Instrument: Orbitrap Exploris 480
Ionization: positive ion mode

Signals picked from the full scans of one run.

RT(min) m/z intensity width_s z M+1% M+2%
0.24 353.193 7.2e4 10 - - -
0.24 387.274 7.2e4 10 - - -
0.24 399.159 6.4e4 10 - - -
0.24 371.219 6.1e4 10 - - -
0.24 386.397 5.9e4 10 - - -
0.24 363.158 5.4e4 10 - - -
0.24 363.287 5.3e4 10 - - -
0.24 372.275 4.6e4 9 - - -
0.24 399.392 4.5e4 10 - - -
0.24 382.235 4.3e4 10 - - -
0.24 380.240 4.2e4 10 - - -
0.24 392.277 3.7e4 3 - - -
0.24 366.925 3.7e4 10 - - -
0.24 363.864 2.9e4 10 - - -
0.24 359.280 2.7e4 10 - - -
0.24 351.991 2.7e4 10 - - -
0.24 396.456 2.7e4 10 - - -
0.24 380.787 2.2e4 9 - - -
0.24 370.947 2.1e4 6 - - -
0.24 362.991 2.0e4 9 - - -
0.25 355.131 9.7e4 10 - - -
0.25 394.366 7.7e4 10 - - -
0.25 355.260 7.5e4 10 - - -
0.25 376.931 6.3e4 10 - - -
0.25 358.296 6.1e4 10 - - -
0.25 395.369 4.3e4 10 - - -
0.25 382.405 3.9e4 10 - - -
0.25 382.082 3.9e4 10 - - -
0.25 360.266 3.5e4 10 - - -
0.25 376.240 3.0e4 10 - - -
0.25 355.210 3.0e4 10 - - -
0.25 383.349 2.5e4 4 - - -
0.25 375.999 2.4e4 10 - - -
0.25 399.115 2.1e4 8 - - -
0.25 363.343 2.0e4 5 - - -
0.25 381.373 1.8e4 8 - - -
0.25 356.186 1.6e4 4 - - -
0.26 387.326 8.5e4 10 - - -
0.26 356.211 8.5e4 10 - - -
0.26 395.313 5.6e4 10 - - -
0.26 374.222 4.3e4 10 - - -
0.26 368.949 3.9e4 10 - - -
0.26 364.246 3.6e4 10 - - -
0.26 350.266 3.5e4 10 - - -
0.26 363.141 3.3e4 10 - - -
0.26 372.311 3.1e4 10 - - -
0.26 368.219 2.6e4 9 - - -
0.26 398.752 2.0e4 8 - - -
0.26 386.806 1.7e4 9 - - -
0.27 351.288 9.9e4 10 - - -
0.27 366.322 7.3e4 10 - - -
0.27 362.280 5.8e4 10 - - -
0.27 381.108 4.5e4 10 - - -
0.27 398.375 4.3e4 10 - - -
0.27 361.962 4.2e4 10 - - -
0.27 395.387 3.9e4 10 - - -
0.27 378.198 3.9e4 10 - - -
0.27 356.768 3.7e4 10 - - -
0.27 389.111 3.6e4 10 - - -
0.27 391.043 3.5e4 10 - - -
0.27 367.224 3.3e4 10 - - -
0.27 392.851 2.7e4 10 - - -
0.27 358.998 1.9e4 6 - - -
0.28 371.315 1.1e5 10 - - -
0.28 392.234 1.1e5 10 - - -
0.28 371.162 9.2e4 10 1 26 -
0.28 355.184 9.0e4 10 - - -
0.28 364.342 8.8e4 10 1 33 -
0.28 392.345 7.9e4 10 - - -
0.28 382.694 7.2e4 10 - - -
0.28 357.327 6.5e4 10 - - -
0.28 366.225 5.6e4 10 - - -
0.28 389.193 4.5e4 10 - - -
0.28 361.352 4.3e4 5 - - -
0.28 367.153 4.3e4 10 - - -
0.28 382.811 3.0e4 10 - - -
0.28 378.929 3.0e4 10 3 79 -
0.28 350.231 2.9e4 10 - - -
0.28 353.362 2.3e4 10 - - -
0.28 361.260 2.2e4 5 - - -
0.30 365.193 7.2e4 10 - - -
0.30 379.247 5.4e4 10 - - -
0.30 389.230 5.2e4 10 - - -
0.30 356.314 4.6e4 10 - - -
0.30 364.951 4.1e4 10 - - -
0.30 382.344 3.9e4 10 - - -
0.30 378.792 3.2e4 10 - - -
0.30 375.262 3.0e4 10 - - -
0.30 356.264 2.9e4 10 - - -
0.30 396.671 2.4e4 10 - - -
0.30 353.013 2.2e4 9 - - -
0.30 359.030 2.1e4 7 - - -
0.30 382.149 2.0e4 5 - - -
0.30 387.402 1.9e4 10 - - -
0.31 386.351 9.3e4 10 3 39 -
0.31 392.706 8.1e4 10 - - -
0.31 396.381 5.9e4 10 - - -
0.31 375.348 4.9e4 10 - - -
0.31 364.201 4.9e4 10 - - -
0.31 369.109 3.9e4 10 - - -
